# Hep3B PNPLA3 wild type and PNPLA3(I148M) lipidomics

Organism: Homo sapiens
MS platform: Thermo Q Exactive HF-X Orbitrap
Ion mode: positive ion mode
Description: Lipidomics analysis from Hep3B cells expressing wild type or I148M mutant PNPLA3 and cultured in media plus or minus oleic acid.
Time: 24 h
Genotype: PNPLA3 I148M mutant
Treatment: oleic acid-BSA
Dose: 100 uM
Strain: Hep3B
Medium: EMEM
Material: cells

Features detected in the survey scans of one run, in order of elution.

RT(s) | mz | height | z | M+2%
949 | 796.584 | 2.2e6 | 1 | -
949 | 633.580 | 2.2e6 | 1 | -
949 | 1613.293 | 2.1e6 | 1 | 74
949 | 939.846 | 1.7e6 | 1 | 23
949 | 1587.278 | 1.2e6 | 1 | 49
949 | 897.635 | 1.2e6 | - | -
949 | 203.417 | 1.0e6 | - | -
949 | 916.677 | 8.6e5 | 1 | -
949 | 796.677 | 8.4e5 | - | -
949 | 426.319 | 8.3e5 | - | -
949 | 203.668 | 5.8e5 | - | -
950 | 1575.210 | 8.2e5 | - | -
950 | 1574.209 | 5.2e5 | - | -
951 | 1600.224 | 9.2e5 | 1 | -
951 | 813.240 | 6.0e5 | - | -
952 | 902.818 | 2.1e6 | - | -
952 | 848.612 | 1.8e6 | 1 | -
952 | 1355.878 | 1.3e6 | 1 | -
952 | 629.606 | 9.1e5 | - | -
952 | 1470.217 | 8.9e5 | 1 | -
952 | 618.618 | 7.2e5 | - | -
952 | 1148.787 | 6.1e5 | - | -
952 | 1104.777 | 6.0e5 | - | -
952 | 1455.253 | 5.7e5 | - | -
952 | 602.587 | 7.2e6 | 1 | 13
952 | 642.579 | 5.0e6 | 1 | 10
952 | 646.613 | 2.6e6 | 1 | -
952 | 1365.897 | 2.1e6 | 1 | 38
952 | 652.587 | 2.1e6 | 1 | -
952 | 1139.813 | 1.7e6 | 1 | 28
952 | 657.543 | 1.7e6 | 1 | 15
952 | 1144.770 | 1.4e6 | 1 | 28
952 | 1382.924 | 1.4e6 | 1 | 38
952 | 748.584 | 9.8e5 | 1 | -
952 | 1387.878 | 8.8e5 | 1 | -
952 | 647.560 | 6.7e5 | - | -
952 | 673.521 | 6.0e5 | - | -
952 | 341.305 | 5.9e5 | - | -
952 | 353.305 | 5.2e5 | - | -
953 | 872.638 | 3.7e6 | 1 | -
953 | 664.587 | 3.6e6 | - | -
953 | 690.603 | 3.6e6 | 1 | -
953 | 669.543 | 2.7e6 | 1 | -
953 | 766.655 | 1.8e6 | 1 | -
953 | 664.635 | 1.4e6 | - | -
953 | 685.517 | 1.1e6 | 1 | -
953 | 711.532 | 8.7e5 | 1 | -
953 | 1154.815 | 8.4e5 | 1 | -
954 | 784.666 | 6.0e6 | 1 | 13
954 | 695.559 | 2.1e6 | 1 | -
954 | 806.648 | 1.8e6 | 1 | -
954 | 673.578 | 7.1e5 | - | -
954 | 327.289 | 5.7e5 | - | -
955 | 1178.814 | 1.9e6 | 1 | 31
955 | 631.527 | 1.7e6 | 1 | -
955 | 626.572 | 1.2e6 | 1 | -
955 | 339.289 | 1.2e6 | - | -
955 | 827.632 | 7.5e5 | - | -
955 | 647.501 | 6.6e5 | - | -
956 | 1534.251 | 5.4e5 | 1 | -
957 | 721.574 | 5.7e6 | 1 | -
957 | 824.652 | 5.4e6 | 1 | -
957 | 737.548 | 2.8e6 | 1 | -
957 | 699.598 | 2.5e6 | 1 | -
957 | 417.336 | 8.1e5 | - | -
957 | 743.632 | 6.5e5 | - | -
958 | 850.631 | 6.5e6 | 1 | -
958 | 874.643 | 5.5e5 | - | -
958 | 483.408 | 5.4e5 | - | -
959 | 864.646 | 3.6e6 | 1 | -
959 | 861.683 | 1.0e6 | - | -
959 | 812.664 | 7.2e5 | - | -
959 | 676.587 | 5.4e5 | - | -
960 | 838.630 | 3.0e6 | 1 | -
962 | 850.669 | 3.1e6 | - | -
962 | 877.641 | 6.4e5 | 1 | 46
962 | 794.174 | 5.9e5 | - | -
962 | 862.685 | 5.5e5 | - | -
963 | 781.243 | 6.3e5 | - | -
965 | 851.674 | 1.8e6 | 1 | -
965 | 246.101 | 1.3e6 | - | -
966 | 790.630 | 4.2e6 | 1 | 11
966 | 593.598 | 4.2e6 | 1 | -
967 | 846.623 | 3.5e6 | 1 | -
968 | 1339.883 | 7.1e6 | 1 | 37
968 | 656.595 | 5.2e6 | 1 | 20
968 | 634.613 | 5.1e6 | 1 | 10
968 | 1356.909 | 4.3e6 | 1 | 32
968 | 616.604 | 4.1e6 | 1 | 11
968 | 892.679 | 2.9e6 | 1 | 20
968 | 1361.865 | 2.5e6 | 1 | 38
968 | 678.651 | 1.3e6 | 1 | -
968 | 615.580 | 1.2e6 | - | -
969 | 794.605 | 6.9e5 | 1 | -
970 | 1152.798 | 4.3e6 | 1 | 33
971 | 1174.780 | 6.4e5 | 1 | -
971 | 598.592 | 6.0e5 | 1 | -
971 | 716.621 | 5.9e5 | - | -
971 | 832.664 | 5.3e5 | 1 | -
972 | 690.603 | 1.3e6 | 1 | 23
